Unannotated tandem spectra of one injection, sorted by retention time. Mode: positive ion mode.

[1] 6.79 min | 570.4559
570.458 100
133.086 58
553.435 58
91.057 30
117.090 29
357.112 27
397.211 23
249.190 22
103.077 22
257.152 21
464.327 21
387.798 20
448.170 20
151.114 19

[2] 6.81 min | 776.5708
776.565 100
133.085 50
185.093 50
697.020 44
177.108 43
327.284 38
581.394 38
125.098 36
601.354 35
97.103 35
420.214 35
87.041 34
199.129 34
165.098 33

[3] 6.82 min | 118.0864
118.086 100
117.114 25

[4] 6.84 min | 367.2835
367.278 100
166.119 51
135.082 46
360.781 46
359.185 45
349.215 44
231.225 42
173.138 39
350.330 39
349.267 38
217.198 36
201.016 35
145.100 35
163.148 33

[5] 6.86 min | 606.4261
606.428 100
189.178 39
309.131 34
211.135 31
495.293 30
251.033 29
337.100 29
214.118 28
136.089 27
552.065 27
585.173 27
156.160 26
367.282 25
543.402 25

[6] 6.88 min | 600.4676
291.195 100
133.084 79
184.145 67
600.470 66
561.342 59
117.092 58
598.459 57
239.145 55
583.444 54
221.183 53
149.131 52
200.118 50
530.371 50
105.069 47

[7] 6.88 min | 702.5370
702.529 100
685.506 36
493.348 23
249.184 22
175.116 21
177.118 20
219.130 19
375.189 19
407.279 18
692.373 18
699.398 18
197.095 18
251.150 17
133.082 17

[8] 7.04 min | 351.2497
333.305 100
351.246 71
151.092 69
195.077 61
179.143 54
339.205 51
131.094 46
133.087 43
254.250 43
280.074 39
115.086 38
331.318 34
291.191 33
231.140 31

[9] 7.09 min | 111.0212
99.011 100
88.023 73
100.010 50

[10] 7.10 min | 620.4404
620.444 100
207.102 26
235.126 25
469.306 25
419.237 24
159.100 23
227.129 23
602.438 23
154.090 22
190.095 21
605.467 21
385.243 20
245.159 19
377.007 19

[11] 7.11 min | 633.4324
633.434 100
580.427 18
631.404 16
97.062 15
290.154 14
453.396 14
247.168 14
568.325 14
335.179 14
177.092 13
97.103 12
295.195 12
473.363 12
416.396 12

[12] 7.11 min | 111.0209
88.025 100
97.027 48
88.001 45
98.006 42
91.025 37
97.013 19

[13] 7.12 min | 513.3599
397.268 100
115.075 82
195.124 64
119.082 62
423.116 62
411.298 61
191.182 59
379.439 57
395.245 55
328.199 54
403.772 54
143.105 52
494.316 52
161.092 50

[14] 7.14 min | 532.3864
532.391 100
124.080 13
529.346 13
435.406 13
452.339 13
530.358 13
469.181 13
459.001 11
149.036 11
143.088 11
209.093 11
125.092 10
189.164 10
187.181 10

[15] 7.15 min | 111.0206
96.007 100
88.004 60
87.006 29

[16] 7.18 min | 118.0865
118.086 100
79.365 16

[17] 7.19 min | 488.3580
488.365 100
260.170 70
169.035 68
400.156 62
199.149 60
107.081 55
486.834 52
486.384 48
203.172 47
345.125 47
147.113 46
351.313 45
91.053 45
125.098 45

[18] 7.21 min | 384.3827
384.384 100
366.379 88
350.717 58
123.083 49
241.213 47
208.090 46
318.203 44
340.173 43
177.163 39
259.049 34
379.350 34
93.067 33
213.054 33
350.133 32

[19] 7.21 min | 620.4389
620.445 100
615.047 33
111.078 28
128.118 28
455.341 26
381.273 26
179.145 25
243.143 25
213.159 24
285.241 24
467.387 24
191.146 23
342.196 23
177.110 23

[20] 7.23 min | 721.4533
719.457 100
721.456 97
490.843 70
506.182 67
87.045 66
423.325 66
703.491 65
172.125 62
171.114 61
520.750 61
717.405 60
672.396 59
156.093 58
323.172 58

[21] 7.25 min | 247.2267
229.217 100
247.224 62
158.955 31
230.219 29
166.984 27
145.123 25
205.010 24
228.939 24
80.951 21
231.228 21
224.155 20
109.103 19
212.147 11

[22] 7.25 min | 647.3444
647.341 100
528.399 38
287.131 33
175.021 31
408.772 30
439.397 29
291.205 28
209.155 28
645.432 28
91.057 28
222.026 27
217.095 26
596.431 26
277.220 26

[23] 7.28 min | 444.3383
444.341 100
429.306 20
301.185 17
317.094 16
163.148 16
309.696 15
179.140 14
281.257 14
299.235 14
199.115 14
349.323 14
337.222 13
174.097 13
243.065 13

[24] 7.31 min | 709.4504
707.476 100
707.530 88
709.447 77
147.118 68
253.145 63
424.348 60
707.443 60
651.381 59
519.327 57
205.189 56
221.147 56
465.240 56
261.143 54
689.468 53

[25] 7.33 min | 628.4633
628.469 100
453.342 50
613.407 46
512.819 45
470.275 45
541.263 39
609.356 38
294.942 36
133.083 35
177.108 35
272.173 35
365.254 34
491.323 34
233.155 34

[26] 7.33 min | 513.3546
513.357 100
217.198 37
147.120 34
389.311 33
397.279 31
511.329 31
475.259 30
141.130 29
91.049 28
177.089 27
226.917 27
367.198 27
217.145 25
511.391 25

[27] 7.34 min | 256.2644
256.261 100
168.147 23
222.189 20
236.237 19
253.303 19
97.099 18
113.141 18
89.065 18
125.096 17
209.152 15
163.077 15
240.031 15
95.082 14
239.145 14

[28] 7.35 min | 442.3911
109.100 100
289.159 53
435.253 52
177.166 49
171.106 44
95.088 42
250.158 42
425.212 40
121.095 39
383.321 38
123.044 36
251.244 35
427.351 35
183.137 35

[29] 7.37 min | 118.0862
118.086 100
117.147 23
118.292 10

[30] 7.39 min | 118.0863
118.087 100
115.560 21

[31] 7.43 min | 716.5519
133.086 100
258.128 83
239.124 68
350.323 64
713.463 64
123.083 63
451.265 63
481.345 62
433.128 61
657.382 60
421.229 59
503.369 56
674.408 55
208.093 54

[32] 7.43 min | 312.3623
312.365 100
275.281 12
250.224 9
149.053 9
294.245 7
262.027 7
96.913 7
201.049 7
161.095 7
155.178 6
294.293 6
149.129 6
293.281 6
256.260 6

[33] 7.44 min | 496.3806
451.364 100
177.126 82
235.153 82
205.192 80
496.376 78
354.285 74
243.143 72
84.088 69
461.192 67
463.364 66
175.118 65
351.276 64
123.116 63
107.087 61

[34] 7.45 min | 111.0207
109.518 100
108.517 97
98.511 95
99.015 65
99.510 59
96.011 54
99.536 38
100.510 38
100.247 33
108.667 19
98.006 15

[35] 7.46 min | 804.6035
804.594 100
221.141 36
177.114 24
499.362 22
99.115 18
365.197 17
647.272 17
242.251 17
90.062 17
111.118 17
443.235 17
250.148 16
127.150 16
360.320 15

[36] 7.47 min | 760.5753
760.570 100
133.088 32
241.248 12
97.105 11
533.350 10
319.235 10
89.060 10
745.539 10
177.114 10
758.530 10
757.506 9
635.436 9
454.370 9
465.201 9

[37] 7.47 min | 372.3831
372.378 100
354.374 75
229.192 62
350.264 62
312.167 50
355.381 49
354.435 48
357.360 46
131.919 45
335.335 45
151.114 44
194.156 42
325.366 40
273.259 39

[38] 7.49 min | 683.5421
353.269 100
354.269 51
679.087 41
162.106 37
124.082 35
414.815 35
369.166 34
325.772 33
384.201 33
681.460 32
569.092 31
97.068 29
354.296 29
352.286 28

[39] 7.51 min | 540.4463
540.454 100
327.199 85
133.086 41
247.174 30
328.196 27
89.057 26
518.013 26
178.117 24
217.054 24
222.106 24
237.019 24
319.090 24
217.121 23
395.300 22

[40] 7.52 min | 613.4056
613.401 100
585.321 46
611.378 41
289.193 38
267.025 36
269.134 36
397.310 36
97.101 35
265.164 35
108.087 35
140.069 35
185.077 35
250.098 34
253.182 33

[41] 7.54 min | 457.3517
457.349 100
129.975 13
191.183 11
353.242 11
443.181 10
186.138 10
145.107 10
85.103 9
223.180 9
107.083 9
155.104 9
240.186 9
219.183 9
439.360 9

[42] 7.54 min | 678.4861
678.480 100
395.272 30
105.071 29
359.257 29
281.137 28
372.908 28
429.239 27
221.138 26
608.444 25
293.217 25
675.449 25
111.042 24
209.152 24
425.348 24

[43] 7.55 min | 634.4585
634.460 100
185.142 12
163.082 11
163.064 11
298.177 10
278.155 10
269.069 10
451.227 10
325.249 9
361.208 9
368.086 9
411.369 9
270.182 9
306.131 9

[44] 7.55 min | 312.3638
312.363 100
310.134 22
269.304 21
259.939 19
257.251 18
251.168 18
287.108 18
167.143 17
101.067 17
199.163 16
105.075 16
219.215 15
160.097 14
159.115 14

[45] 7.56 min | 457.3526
457.349 100
455.343 25
125.067 23
316.284 22
177.161 21
95.088 21
353.250 21
393.350 20
179.071 19
441.404 19
197.129 18
202.131 18
107.081 18
181.128 18

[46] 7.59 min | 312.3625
312.361 100
167.051 13
95.082 12
175.058 12
98.052 12
297.278 12
289.075 11
127.105 9
107.968 9
175.150 9
243.949 8
237.157 8
271.265 8
241.209 7

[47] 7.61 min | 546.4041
546.407 100
543.412 31
511.370 30
138.065 29
179.092 29
118.876 28
298.915 27
221.118 26
467.421 26
151.094 25
188.069 25
267.207 24
311.188 24
527.394 24

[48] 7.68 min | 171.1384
171.140 100
105.812 16
151.987 14
155.104 12

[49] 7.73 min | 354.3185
354.316 100
331.301 68
313.286 35
151.150 32
337.209 32
113.081 31
315.185 30
99.061 29
295.782 28
79.017 27
279.240 27
248.159 26
146.940 25
95.015 24

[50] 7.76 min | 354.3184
335.298 100
354.317 86
331.298 71
95.020 45
287.246 44
80.949 42
332.298 42
213.144 41
232.994 41
148.123 40
151.153 39
216.928 38
180.187 37
314.288 37

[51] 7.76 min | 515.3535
513.345 100
515.356 97
177.110 54
144.079 47
333.184 41
352.264 40
87.080 39
419.228 39
251.030 39
321.239 38
411.284 37
146.097 36
195.100 35
93.071 34

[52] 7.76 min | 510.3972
133.085 100
510.405 71
504.355 47
507.659 46
396.942 44
508.390 39
177.119 38
188.103 35
103.073 34
117.093 34
439.272 34
309.959 32
232.209 31
299.163 31

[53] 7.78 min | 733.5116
733.510 100
731.466 48
276.158 45
441.237 41
131.069 40
376.116 40
177.105 38
133.084 37
497.267 37
333.198 37
155.098 36
314.980 36
360.018 36
413.726 36

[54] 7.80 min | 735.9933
735.987 100
733.507 50
265.160 49
725.505 44
574.483 42
734.026 42
733.432 36
733.545 36
133.089 35
144.076 35
681.498 31
719.061 30
124.084 29
125.097 29

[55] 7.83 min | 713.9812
711.497 100
705.977 75
713.991 62
237.032 61
281.287 60
254.193 56
145.092 55
689.745 55
712.048 55
710.518 53
151.080 52
633.424 52
685.376 51
166.089 50

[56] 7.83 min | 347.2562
347.261 100
95.084 50
155.109 46
207.113 45
265.265 44
302.010 44
131.051 42
331.209 42
331.303 42
341.233 36
331.832 33

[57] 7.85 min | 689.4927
687.551 100
686.527 81
419.253 58
95.086 53
341.208 51
133.089 48
397.239 48
375.299 46
519.037 45
166.086 44
399.231 44
432.809 44
521.345 43
686.980 43

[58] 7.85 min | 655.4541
655.448 100
127.114 34
135.122 34
139.076 34
123.123 32
87.041 31
341.773 30
651.928 30
470.331 30
427.174 30
456.844 29
197.134 29
327.227 28
495.209 28

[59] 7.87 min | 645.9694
642.514 100
643.515 83
637.452 70
645.963 64
133.088 64
177.110 61
221.132 57
344.255 54
524.818 53
644.429 53
230.156 50
639.932 49
636.942 49
113.060 48

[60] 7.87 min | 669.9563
667.448 100
259.177 70
633.459 65
413.213 64
635.372 60
177.100 59
311.195 59
183.215 58
199.096 58
428.358 58
444.198 57
319.225 56
189.150 55
383.224 55

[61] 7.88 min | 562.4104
425.339 100
559.414 68
486.361 60
485.378 59
247.171 52
137.132 36
280.204 36
201.095 35
305.157 34
290.164 34
221.150 33
509.417 33
171.101 33
203.104 32

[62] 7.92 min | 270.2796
270.281 100
215.140 17
223.209 17
125.054 15
184.912 15
155.141 12
167.104 11
230.141 11
114.094 6

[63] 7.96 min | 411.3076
411.307 100
117.142 21
376.447 21
336.322 20
147.116 19
375.253 19
177.128 18
321.099 17
392.368 17
289.078 17
393.357 16
331.223 15
345.225 15
232.214 14

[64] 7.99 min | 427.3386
427.341 100
383.333 15
183.159 10
229.207 10
241.194 10
407.367 8
181.098 8
399.191 8
116.981 8
425.337 8
163.145 8
257.254 8
133.096 8
425.295 7

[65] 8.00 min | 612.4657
612.466 100
427.362 60
125.061 56
327.223 56
133.090 55
412.377 52
283.265 51
183.110 50
559.460 47
239.136 46
149.138 45
221.144 45
204.131 43
357.158 43

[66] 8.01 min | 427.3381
427.342 100
425.323 24
330.266 18
185.098 15
239.256 15
253.205 15
143.069 14
281.230 14
161.133 13
133.107 13
127.036 13
409.355 13
200.104 12
271.219 12

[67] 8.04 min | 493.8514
210.118 100
493.851 64
482.849 59
373.211 55
133.087 53
221.136 53
485.343 49
388.276 48
188.107 44
166.094 43
251.046 42
322.247 41
483.865 38
466.815 37

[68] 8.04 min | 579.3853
579.379 100
545.341 25
577.412 24
562.303 22
221.186 22
282.208 21
327.202 21
563.454 20
152.947 20
267.113 20
295.191 19
492.320 19
559.356 19
549.414 19

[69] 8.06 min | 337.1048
337.100 100
133.098 30
269.046 30
257.251 25
247.171 24
321.320 23
81.069 22
267.029 20
335.172 20
245.056 10
333.162 4

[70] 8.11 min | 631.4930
189.112 100
203.179 81
629.437 65
199.104 58
409.354 54
425.380 53
443.393 50
228.233 44
411.409 43
135.122 42
123.077 41
133.087 39
427.358 39
131.087 37

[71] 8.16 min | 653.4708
653.467 100
651.462 64
651.415 58
398.389 55
212.101 45
345.155 42
426.406 38
283.019 37
521.373 37
313.270 36
263.090 34
147.099 33
97.103 32
223.159 32

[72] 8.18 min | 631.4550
397.336 100
443.349 80
211.145 78
427.350 68
425.348 67
225.165 65
379.346 64
261.191 63
227.127 60
150.134 55
250.274 52
631.460 52
283.244 51
95.086 50

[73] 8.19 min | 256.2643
256.264 100
201.095 13
110.122 10
221.115 9
216.171 8
238.252 8
230.138 8
221.026 7
171.976 7
245.732 7
147.109 6
174.908 6
239.198 6
239.149 6

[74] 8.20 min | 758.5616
756.568 100
685.475 76
499.225 74
186.141 73
359.227 70
503.284 67
246.169 66
558.346 66
755.530 66
758.561 66
553.439 63
327.242 62
248.134 61
255.138 61

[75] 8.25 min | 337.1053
337.107 100
81.071 33
169.190 31
134.888 25
113.096 23
335.310 23
224.048 22
168.033 21
239.133 21
329.258 20
205.164 19
255.230 19
109.098 18
132.988 17

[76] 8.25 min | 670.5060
670.510 100
133.086 48
294.186 32
624.823 30
221.153 28
179.089 27
281.283 26
168.036 25
124.053 25
478.332 25
249.162 24
656.368 23
249.128 23
279.114 23

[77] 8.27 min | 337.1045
337.106 100
292.094 53
220.116 50
242.842 48
256.183 48
254.138 46
256.256 43
208.098 39
263.231 39
202.999 36
318.213 32
213.960 26
263.276 25
334.156 21

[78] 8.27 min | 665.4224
663.463 100
310.294 68
233.090 65
662.464 64
111.042 61
186.127 61
478.331 59
174.144 58
257.190 56
628.514 56
656.968 55
193.011 54
204.990 54
237.129 54

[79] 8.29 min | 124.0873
124.087 100
100.004 19

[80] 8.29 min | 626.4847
626.482 100
435.364 44
317.168 40
309.196 27
313.218 25
157.088 24
479.798 24
339.297 24
155.108 23
279.203 22
295.186 22
371.224 22
590.464 22
413.352 21

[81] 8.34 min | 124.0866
124.087 100
123.093 18
123.960 17
124.109 14
123.059 11

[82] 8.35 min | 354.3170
331.302 100
332.339 37
354.313 35
313.293 34
185.093 31
135.115 31
333.333 30
172.033 30
307.266 29
194.885 28
113.075 26
306.371 26
135.082 26
339.319 26

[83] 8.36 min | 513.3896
203.181 100
513.394 64
453.373 53
191.206 46
417.357 45
109.109 43
510.377 43
191.176 41
184.075 41
284.815 41
481.352 41
233.230 40
125.058 39
147.117 39

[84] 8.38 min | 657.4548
213.112 100
383.210 98
227.128 82
640.453 76
483.365 71
639.448 57
465.360 52
313.263 50
467.372 47
189.109 45
484.374 43
402.228 40
319.189 39
655.420 36

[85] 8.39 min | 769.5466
769.551 100
767.518 71
177.110 53
131.081 45
767.480 41
97.062 38
512.310 38
175.097 37
341.196 36
761.046 36
286.182 35
191.872 35
166.088 33
732.566 33

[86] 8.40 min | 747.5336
747.527 100
133.085 47
121.100 34
331.180 24
508.269 23
741.506 23
89.061 22
191.116 22
327.205 21
421.833 21
184.067 21
188.102 21
541.387 20
308.153 19

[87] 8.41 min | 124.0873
124.087 100
124.111 46
123.092 40
123.996 30
124.036 19
124.133 8

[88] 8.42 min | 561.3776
561.377 100
559.396 19
109.103 14
161.105 13
223.129 13
263.159 13
221.094 13
195.146 12
272.127 12
558.411 12
249.103 12
119.087 11
323.247 11
442.746 11

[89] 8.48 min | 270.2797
270.276 100
167.107 29
173.099 22
233.109 8

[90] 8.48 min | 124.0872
124.086 100
123.892 13
124.036 10
123.963 10
124.058 9

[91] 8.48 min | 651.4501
649.429 100
651.452 80
133.084 44
423.394 35
614.426 35
83.088 34
355.780 33
221.147 32
199.129 31
525.333 30
648.530 30
409.346 30
125.101 29
328.281 29

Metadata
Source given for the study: Homo sapiens
Instrument: maXis
Preparation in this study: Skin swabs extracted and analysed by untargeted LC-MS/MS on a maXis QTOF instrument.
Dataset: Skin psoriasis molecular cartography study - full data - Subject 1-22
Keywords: Skin, Psoriasis
